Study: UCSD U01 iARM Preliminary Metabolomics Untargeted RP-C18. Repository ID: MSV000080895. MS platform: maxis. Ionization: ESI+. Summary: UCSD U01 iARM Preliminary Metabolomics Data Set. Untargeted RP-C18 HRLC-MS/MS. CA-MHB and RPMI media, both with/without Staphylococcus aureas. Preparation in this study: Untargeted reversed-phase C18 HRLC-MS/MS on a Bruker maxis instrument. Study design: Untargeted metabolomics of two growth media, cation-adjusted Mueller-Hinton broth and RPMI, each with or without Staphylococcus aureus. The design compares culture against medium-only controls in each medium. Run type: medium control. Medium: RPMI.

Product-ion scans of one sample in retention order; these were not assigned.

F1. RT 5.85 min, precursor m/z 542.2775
moderate [5-30%]:
187.1060 215.0991 245.1262 367.1630 475.2182
intense [>30%]:
120.0831 136.0749 138.1277 155.0814 167.0789 183.1489 213.0844 217.1322 284.1570 285.1950 312.1567 337.2235 365.2196

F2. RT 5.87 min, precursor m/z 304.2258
moderate [5-30%]:
92.0645 103.0556 132.0844 133.0839 146.0607 146.0950 148.1143 153.0765 160.1130 191.1631 195.0163 206.1645 228.1731 246.1447 263.7211
intense [>30%]:
190.1576 204.1726 304.2261

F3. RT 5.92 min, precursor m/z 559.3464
moderate [5-30%]:
81.0582 110.1000 130.0910 148.0775 154.1572 167.0646 190.1188 205.1443 248.1368 255.1476 262.1997 304.2089 525.2994 533.7761
intense [>30%]:
140.1435 204.1373 229.1524 303.2054

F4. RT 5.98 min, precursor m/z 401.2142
moderate [5-30%]:
112.1136 115.9613 124.0003 132.1019 135.1305 147.1004 167.0235 187.9988 196.1367 211.1491 214.0538 222.8976 250.1781 294.1644 340.1901 347.1535 365.0307
intense [>30%]:
401.2125

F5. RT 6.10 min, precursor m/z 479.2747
moderate [5-30%]:
146.0608 158.1277 189.1017 202.1653 217.1298 218.1381 229.1542 251.1791 331.2012 332.2193 343.7729 399.1967 460.1512
intense [>30%]:
140.1409 204.1383 250.1763 303.2061 304.2080

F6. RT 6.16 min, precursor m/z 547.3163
moderate [5-30%]:
120.0806 126.0561 167.1165 195.1135 209.0930 217.1324 239.2117 246.1126 250.1684 267.2071 268.2109 427.2717 428.2834 455.2581 456.2694
intense [>30%]:
140.1447 245.1127 342.1799

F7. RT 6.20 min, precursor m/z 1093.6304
moderate [5-30%]:
239.2105 267.2068 342.1792 355.1619 373.1664 455.2640 456.2672 555.3231 584.3269 721.4605 829.4320 849.5235 850.5251 851.5318
intense [>30%]:
583.3225 827.4272 828.4313 1093.6272

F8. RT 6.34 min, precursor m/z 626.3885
faint [<5%]:
180.1403 415.9777
moderate [5-30%]:
140.1428 239.2066 263.1396 291.9425 360.1935 361.1926 375.9655 416.9708 457.9975 478.9871 541.0082 542.0122 559.0140 560.0153
intense [>30%]:
623.0322 624.0326

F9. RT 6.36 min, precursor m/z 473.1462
faint [<5%]:
209.1266 210.1541
moderate [5-30%]:
411.1818
intense [>30%]:
409.1741 410.1776 473.1453

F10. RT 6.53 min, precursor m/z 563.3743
moderate [5-30%]:
80.9509 109.0700 140.1493 147.1053 148.1101 154.1583 176.0627 189.1127 208.1647 260.7212 270.0704 294.1078 302.9485 309.8976 365.3083 502.7969 507.7480
intense [>30%]:
563.3749

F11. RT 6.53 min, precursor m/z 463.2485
moderate [5-30%]:
159.1167 176.0642 188.1069 192.1345 209.1060 256.1990 264.1638 280.1549 281.1510 296.1910 406.1750 407.1729 431.2255 447.2213 449.2213
intense [>30%]:
405.1683 448.2235 463.2443

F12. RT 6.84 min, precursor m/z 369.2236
moderate [5-30%]:
91.0535 109.0306 110.0730 140.1775 143.0399 160.0333 206.1248 210.1398 211.1901 220.2070 232.1933 244.0207 284.1398 288.9926 295.2701 307.9934 335.1695
intense [>30%]:
369.2243

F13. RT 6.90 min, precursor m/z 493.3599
moderate [5-30%]:
120.9884 138.0789 202.9717 209.1007 238.1714 244.1293 251.1785 280.7090 300.1557 311.0921 323.2562 329.2454 334.8892 348.1730 404.2036 437.1846
intense [>30%]:
250.1768 266.1727

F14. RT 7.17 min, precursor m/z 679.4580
moderate [5-30%]:
68.8806 177.1141 184.1296 205.0559 210.1945 225.0756 231.0044 294.0737 300.8795 370.3027 385.0677 391.8656 437.1969 446.2790 478.2532 559.4157 659.1844
intense [>30%]:
679.4595

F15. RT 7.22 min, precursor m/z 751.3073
moderate [5-30%]:
129.0527 214.1239 244.0984 298.8143 301.0279 303.1182 313.1961 335.2169 337.2354 383.0304 396.0442 438.1971 559.8863 617.8338 622.0658 664.4677
intense [>30%]:
337.1031 437.1906

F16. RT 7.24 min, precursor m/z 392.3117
moderate [5-30%]:
110.0702 124.0868 133.9800 145.8928 151.1057 158.0603 164.0670 170.0950 252.1931 274.1401 283.1257 285.1665 318.2472 345.2417 373.1545 373.2390 374.3047
intense [>30%]:
392.3140

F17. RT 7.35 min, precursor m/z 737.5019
faint [<5%]:
57.0853 133.0841 135.0775 146.0993 169.1267 176.0681 189.0117 231.1132 279.8305 316.1582 327.2934 459.1840 616.9792 618.1995 637.0291
moderate [5-30%]:
437.1922 551.5054
intense [>30%]:
737.5004

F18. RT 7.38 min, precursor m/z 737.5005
moderate [5-30%]:
87.9181 111.1183 273.1239 351.1880 366.2894 391.1617 410.9904 415.1438 455.2479 509.0975 551.4930 595.0900 666.1341 676.0060 693.8350 734.5521 735.4870
intense [>30%]:
737.5013

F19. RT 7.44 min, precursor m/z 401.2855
moderate [5-30%]:
115.9623 117.0136 128.1047 147.0065 160.1238 161.0307 162.1299 176.0601 177.0877 191.9004 240.1329 252.1330 269.2055 294.9676 313.1503 329.2001 399.2630
intense [>30%]:
401.2844

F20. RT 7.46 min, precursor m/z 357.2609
moderate [5-30%]:
79.0556 84.0857 131.0828 135.1191 139.1136 140.1446 142.0763 161.0686 162.0515 166.9081 175.1093 190.9571 206.0849 230.1291 279.1065 287.1592 310.8504
intense [>30%]:
357.2601

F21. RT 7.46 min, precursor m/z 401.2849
moderate [5-30%]:
135.1746 147.0837 156.1418 176.1235 183.0969 195.1471 224.1492 237.1970 264.0413 295.2955 297.2946 298.2979 336.9626 356.2916 398.7509 399.3016
intense [>30%]:
296.2925 401.2858

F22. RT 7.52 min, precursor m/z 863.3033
moderate [5-30%]:
196.0757 198.8580 243.2856 244.2879 291.9403 302.1706 323.1885 335.2497 377.4484 622.1035 622.8147 623.0286 644.0275 717.2925 723.2064 794.9910
intense [>30%]:
242.2841 622.0280

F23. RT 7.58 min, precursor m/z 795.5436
moderate [5-30%]:
117.0911 145.0033 175.1344 199.1328 200.1045 213.1214 327.1603 327.9626 344.9461 349.2200 371.1608 390.2958 392.2081 410.0680 435.1533 444.1190 639.2536
intense [>30%]:
795.5443

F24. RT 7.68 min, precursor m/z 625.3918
faint [<5%]:
558.0131
moderate [5-30%]:
477.9889 540.0046 623.0308 625.3914
intense [>30%]:
622.0284

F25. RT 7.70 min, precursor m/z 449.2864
moderate [5-30%]:
82.9430 83.0100 91.0508 107.0873 111.0420 119.0856 127.0344 156.0835 157.0598 217.0456 236.1573 315.0388 345.1605 349.2351 352.1723 357.2605 369.2938
intense [>30%]:
449.2853

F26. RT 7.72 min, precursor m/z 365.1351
moderate [5-30%]:
105.0328 106.0416 109.1075 123.0571 174.1321 175.1514 184.0974 185.1007 194.0546 196.0758 204.0695 205.1642 225.1474 229.0960 238.2515 243.1025 334.3005
intense [>30%]:
365.1348

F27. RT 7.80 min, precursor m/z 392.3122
faint [<5%]:
88.0393 108.9891 178.1820 292.2025
moderate [5-30%]:
105.0348 109.1013 120.0784 121.0978 135.0821 149.0406 188.1572 210.1428 212.1098 235.2142 250.1825 264.1931 390.2973
intense [>30%]:
392.3118

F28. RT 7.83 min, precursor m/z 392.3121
moderate [5-30%]:
207.0248 211.0168 224.0605 225.0473 226.0402 227.0441 228.0210 236.1580 250.1750 255.0645 287.0077 299.0570 300.0608 302.0552 360.2159 376.3060 390.2923
intense [>30%]:
392.3123

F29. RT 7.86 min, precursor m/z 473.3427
moderate [5-30%]:
91.0640 109.9374 135.0081 149.0745 149.0988 163.1515 164.9335 193.1084 202.1117 257.1035 291.0611 301.1726 352.6796 358.3092 367.2067 378.0200 386.2505
intense [>30%]:
473.3417

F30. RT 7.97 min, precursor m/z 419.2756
moderate [5-30%]:
169.0883 187.0846 212.0911 239.1152 254.1270 289.1244 331.1667 352.1710 353.1744 366.1579 379.1555 380.1587 381.1703 395.2226 408.1929
intense [>30%]:
183.0912 288.1112 419.2759

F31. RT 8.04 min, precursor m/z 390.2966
moderate [5-30%]:
54.9150 81.0709 85.9442 87.0479 97.0940 98.9821 132.9924 147.9046 170.9767 183.0280 183.1141 211.9187 229.9210 243.1024 264.1543 346.1776 347.1814
intense [>30%]:
390.2966

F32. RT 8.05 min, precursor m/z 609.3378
faint [<5%]:
151.1130 164.9288 206.0849 231.1253 240.1884 259.1189 279.3286 299.0514 374.2035 388.2223 417.9311 499.9483 522.4880 547.4905 568.1150 606.4194 607.3384
intense [>30%]:
609.3386

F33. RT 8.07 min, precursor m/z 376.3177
moderate [5-30%]:
84.9757 95.0875 109.0763 152.1093 161.0787 181.1342 185.1057 195.1193 217.1422 249.1025 253.1948 290.8306 315.1940 329.2420 343.2278 347.1280 357.2040
intense [>30%]:
376.3173

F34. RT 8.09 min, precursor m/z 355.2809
faint [<5%]:
86.0622 95.0875 101.9509 124.1222 179.1439 204.0523 223.1159 232.1653 295.2511 313.2805 350.0193
moderate [5-30%]:
93.0707 135.1159 148.0885 158.1028 213.1186 230.1378
intense [>30%]:
355.2803

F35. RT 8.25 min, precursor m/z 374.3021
faint [<5%]:
94.0706 101.0643 164.9313 174.1346 175.1434 192.1787 221.1532 242.1827 248.2811 254.1763 275.0195 300.7210 313.1855 317.0708 358.2831 372.2065
moderate [5-30%]:
95.0874
intense [>30%]:
374.3024

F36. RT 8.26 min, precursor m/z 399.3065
faint [<5%]:
46.8979 93.0720 116.9750 117.9617 169.0285 176.9872 191.1659 198.7935 204.9706 261.7814 292.3208 298.0072 315.6777 352.3177 374.9653 397.2995
moderate [5-30%]:
335.2993
intense [>30%]:
399.3070

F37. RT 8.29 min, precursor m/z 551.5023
moderate [5-30%]:
80.9493 95.0860 131.9559 137.1299 175.1300 234.9032 389.2511 456.1856 515.4686 548.8603
intense [>30%]:
158.9262 287.9898 327.2323 506.5305 548.2363 549.2457 549.3488 551.4957

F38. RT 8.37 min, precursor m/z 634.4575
faint [<5%]:
132.0998 133.0818 176.0733 188.1053 265.1341 354.2655 517.2980 534.5621 618.3376
moderate [5-30%]:
89.0643 105.9739 207.1421 250.1804 266.1677 311.1062 353.2653 416.1789
intense [>30%]:
634.4573

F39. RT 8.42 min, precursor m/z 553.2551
moderate [5-30%]:
95.0866 104.0591 111.1182 119.0900 120.0849 123.1187 133.0891 218.9209 239.1481 419.1804 506.5340 509.4292 546.7135 550.6257 551.3940 551.5020 551.6266
intense [>30%]:
553.2538

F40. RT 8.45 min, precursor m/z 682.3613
moderate [5-30%]:
189.1667 337.0228 338.0276 393.0876 394.0906 395.0844 469.1304 525.1775 526.1791 581.0554 581.3300 583.2471 584.2426 639.3090
intense [>30%]:
581.2414 582.2479 637.3018 638.3036

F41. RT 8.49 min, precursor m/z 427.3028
faint [<5%]:
160.9147 168.9018 216.0999 242.1084 298.0381 328.0579 351.2252 365.7797 394.0843 415.7434
moderate [5-30%]:
123.1148 263.0085 321.0824 356.2590 412.3290 425.1675 425.2837
intense [>30%]:
427.3011

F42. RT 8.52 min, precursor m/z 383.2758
moderate [5-30%]:
89.0625 93.0728 98.1040 105.0695 123.1188 123.1408 125.1031 136.1239 144.9938 197.1629 221.1208 235.1350 245.1245 295.2614 296.1947 302.2779 318.3714
intense [>30%]:
383.2739

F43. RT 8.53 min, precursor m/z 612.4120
faint [<5%]:
86.0622 173.1132 178.1263 231.2100 302.2744 311.3168
moderate [5-30%]:
108.0862 117.0921 213.1111 230.1371 233.1714 240.1946 309.3221 327.3326 505.3279 609.3410 610.3406
intense [>30%]:
612.4121

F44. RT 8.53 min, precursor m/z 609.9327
intense [>30%]:
107.0635 117.0909 143.0328 155.9978 166.1002 175.1299 182.9958 210.1902 226.1806 250.1764 254.2683 255.1543 266.1776 291.2207 389.2521 390.2462 447.2854 545.3685

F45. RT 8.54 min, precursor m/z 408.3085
faint [<5%]:
179.1254 236.1632 267.1743
moderate [5-30%]:
94.0274 108.0430 136.0729 150.0892 164.1044 178.1203 192.1355 206.1519 221.1736 248.1604 251.1802 266.1723
intense [>30%]:
250.1776

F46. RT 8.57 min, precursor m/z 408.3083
faint [<5%]:
236.1627
moderate [5-30%]:
94.0273 108.0422 122.0572 136.0737 150.0893 164.1040 192.1356 193.1395 206.1512 220.1677 221.1769 248.1613 251.1792 266.1717 278.2065
intense [>30%]:
178.1196 250.1770

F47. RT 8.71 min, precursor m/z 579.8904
moderate [5-30%]:
74.9792 88.0489 142.0673 142.1289 181.1135 223.9179 238.8940 299.3081 341.1918 342.1104 381.2968 468.8333 530.3327 543.3837 559.3670
intense [>30%]:
87.0459 359.2208 559.8672

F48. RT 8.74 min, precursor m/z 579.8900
intense [>30%]:
86.9612 87.0463 88.0472 107.9702 128.1076 149.1360 163.1118 200.1176 283.3010 331.2087 338.8974 341.1812 415.0162 437.1607 441.2205 533.3292 559.3604 559.8649

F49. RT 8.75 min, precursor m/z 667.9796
moderate [5-30%]:
101.0921 119.0855 255.1567 291.2084 291.2321 311.2997 389.2540 415.2520 493.7825 503.3182 661.4482
intense [>30%]:
117.0921 118.0985 175.1336 233.1777 313.1952 563.3780 622.0305

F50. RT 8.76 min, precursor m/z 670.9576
faint [<5%]:
99.0459 99.0815 138.1030 139.0742 178.1430 180.1065 186.1239 233.1777 331.2037 371.2271 571.2540 579.3694 621.4258
moderate [5-30%]:
117.0921 175.1325 415.2570 669.4427
intense [>30%]:
670.9595

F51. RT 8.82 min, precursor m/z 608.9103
intense [>30%]:
87.0452 87.0648 117.0935 145.1113 175.1369 203.1244 224.1994 282.2842 310.3114 313.1932 331.2042 341.1945 359.2063 417.2469 453.6765 588.3857 588.8794 607.3868

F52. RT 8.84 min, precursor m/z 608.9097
intense [>30%]:
78.9674 117.0935 157.1273 168.0703 281.2929 282.2734 310.3188 355.0746 356.0664 371.2453 422.4634 442.3199 443.3286 551.2798 565.5652 573.3610 588.8915 589.3784

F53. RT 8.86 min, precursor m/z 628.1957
moderate [5-30%]:
149.0463 167.0539 225.0643 226.0457 281.0507 301.0580 359.0251 360.0325 371.0977 372.0992 626.4163
intense [>30%]:
223.0646 225.0415 285.0093 299.0605 355.0690 356.0692 357.0654

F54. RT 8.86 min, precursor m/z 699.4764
faint [<5%]:
87.0481 97.0676 145.0993 175.1351 176.1370 182.8912 233.1761 255.1549 311.2921 331.2075 362.7035 371.2379 387.2357 389.2442 487.3182 505.3376
moderate [5-30%]:
117.0913
intense [>30%]:
699.4750

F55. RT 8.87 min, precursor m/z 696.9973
moderate [5-30%]:
99.0840 118.0949 157.1023 157.1216 282.2805 291.2230 311.2977 313.2018 331.2061 371.2372 545.3646
intense [>30%]:
117.0908 175.1319 233.1761 255.1551 389.2529 429.2881 694.4487

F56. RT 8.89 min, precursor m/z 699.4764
faint [<5%]:
115.0748 144.0786 157.1177 276.1386 291.2210 379.0998 417.2410 448.3146 487.3282 513.3997
moderate [5-30%]:
117.0907 175.1337 233.1745 311.2939 312.2976 389.2506 447.2890
intense [>30%]:
699.4749

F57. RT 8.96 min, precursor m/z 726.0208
moderate [5-30%]:
87.0453 95.0915 101.0598 157.1198 159.9582 176.0638 186.1259 292.2270 311.2962 313.1891 429.2841 529.3546 551.5015 561.3543 641.4129
intense [>30%]:
117.0920 175.1334 233.1759

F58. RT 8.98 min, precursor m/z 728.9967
faint [<5%]:
166.0850 175.1320 197.1147 215.1431 291.2166 371.2419 372.2489 389.2539 447.2850 563.3805 603.4178 643.7814 679.4720
moderate [5-30%]:
117.0904 186.1225 233.1786 313.1938
intense [>30%]:
728.9990

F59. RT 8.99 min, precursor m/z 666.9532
moderate [5-30%]:
117.0916 145.0858 157.1278 203.1279 233.1714 313.1944 417.2383 473.2684 475.2945 515.3137 533.3313 591.3663 617.3969 623.0189 646.9235 647.4228
intense [>30%]:
87.0460 646.4269

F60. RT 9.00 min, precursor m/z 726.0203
moderate [5-30%]:
176.1409 215.1458 337.1055 505.3225 545.3661
intense [>30%]:
115.0769 117.0922 118.0941 175.1333 233.1771 313.1999 331.2103 371.2399 389.2527 506.3379 551.4988 679.4611 685.4355

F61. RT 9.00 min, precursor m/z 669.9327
faint [<5%]:
197.1166 203.1350 341.1867 399.2314 417.2452 588.3854 589.3680 591.3693 617.4100 622.0356 623.4412 647.4326 647.9283
moderate [5-30%]:
87.0456 88.0483 646.4232 646.9323
intense [>30%]:
669.9305

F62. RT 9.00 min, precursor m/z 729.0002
faint [<5%]:
118.0941 133.0866 233.1771 255.1614 291.2202 313.1992 447.2914 505.3455 621.4326 622.4177 679.4549
moderate [5-30%]:
117.0910 175.1317 186.1260 331.2090 389.2513 727.4836
intense [>30%]:
728.9987

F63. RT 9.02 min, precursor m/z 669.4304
faint [<5%]:
261.1941 284.8145
moderate [5-30%]:
87.0467 89.0515 101.0978 157.1207 200.1219 203.1274 341.1920 359.1989 457.2810 534.3384 622.0304 623.0245 646.4253 646.9282 647.4306
intense [>30%]:
669.4315

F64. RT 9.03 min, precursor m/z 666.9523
intense [>30%]:
87.0440 88.0470 89.0627 101.0559 145.0872 200.1216 229.1416 285.8187 294.1018 341.1966 477.2942 495.2621 591.3737 622.0272 623.0316 646.4228 646.9193 663.4372

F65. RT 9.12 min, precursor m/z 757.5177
faint [<5%]:
108.0842 176.1410 186.1232 215.1345 233.1742 234.1760 255.1534 291.2165 299.0598 313.2032 331.2058 389.2515 415.0369 561.3591 563.3671
moderate [5-30%]:
117.0919 175.1331
intense [>30%]:
757.5157

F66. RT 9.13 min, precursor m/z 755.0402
moderate [5-30%]:
115.0765 118.0936 186.1239 291.2167 313.1979 371.2436 387.2351 389.2537 545.3621 604.4057 661.4446 679.4631 745.1187
intense [>30%]:
117.0913 157.1201 175.1321 233.1756 429.2869

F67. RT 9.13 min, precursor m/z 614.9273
intense [>30%]:
121.0674 157.1237 163.1518 165.0746 233.2096 241.1386 282.0801 307.3175 321.0055 410.7654 429.2809 560.3857 565.8771 594.4047 594.9082 600.1840 612.3884 612.5510

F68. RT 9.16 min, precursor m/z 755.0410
moderate [5-30%]:
108.0863 156.0923 200.1246 242.0192 287.0867 317.6628 371.2412 545.3677 563.3639 728.0860
intense [>30%]:
87.0481 111.1185 117.0904 175.1323 186.1233 215.1415 233.1700 619.4021

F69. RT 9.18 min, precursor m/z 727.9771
faint [<5%]:
145.0854 233.1770 261.1686 310.2043 341.1957 399.2408 417.2401 515.3092 591.3656 649.4100 704.9770 725.8254
moderate [5-30%]:
87.0458 200.1215 203.1297 704.4708 705.4681
intense [>30%]:
727.9760

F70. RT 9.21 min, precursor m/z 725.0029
moderate [5-30%]:
117.0917 368.8945 457.2823
intense [>30%]:
87.0476 157.1245 175.1325 200.1257 203.1290 204.1308 229.1397 258.1638 261.1705 319.2091 417.2555 533.3456 574.3718 704.4791 704.9836

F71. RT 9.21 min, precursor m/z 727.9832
faint [<5%]:
89.0508 319.2106 341.1958 457.2862 515.3226 631.4255 653.1758 696.7761 725.6147
moderate [5-30%]:
87.0462 175.1468 203.1330 359.2092 417.2522 533.3382 704.4744 704.9766
intense [>30%]:
727.9839

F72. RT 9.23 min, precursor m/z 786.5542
faint [<5%]:
87.0558 176.1349 313.2048 331.2130 429.2912 564.3844 661.4652 763.0321 777.5593
moderate [5-30%]:
115.0768 117.0927 175.1349 186.1281 284.8222 389.2614 447.3047 505.3487
intense [>30%]:
786.5548

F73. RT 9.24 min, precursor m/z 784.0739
moderate [5-30%]:
115.0769 118.0964 157.1217 215.1483 255.1585 371.2503 447.3002 463.6855 474.7651 506.3423 661.4604
intense [>30%]:
117.0942 175.1367 186.1269 233.1782 291.2239 313.2025 429.2864

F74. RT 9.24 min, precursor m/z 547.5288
faint [<5%]:
118.1001 123.1234 392.3813 545.8792
moderate [5-30%]:
81.0707 109.1054 133.0890 174.0673 209.2011 211.1952 227.2158 228.2136 399.3345 530.4979 531.5069 545.4176 547.5261
intense [>30%]:
210.1881
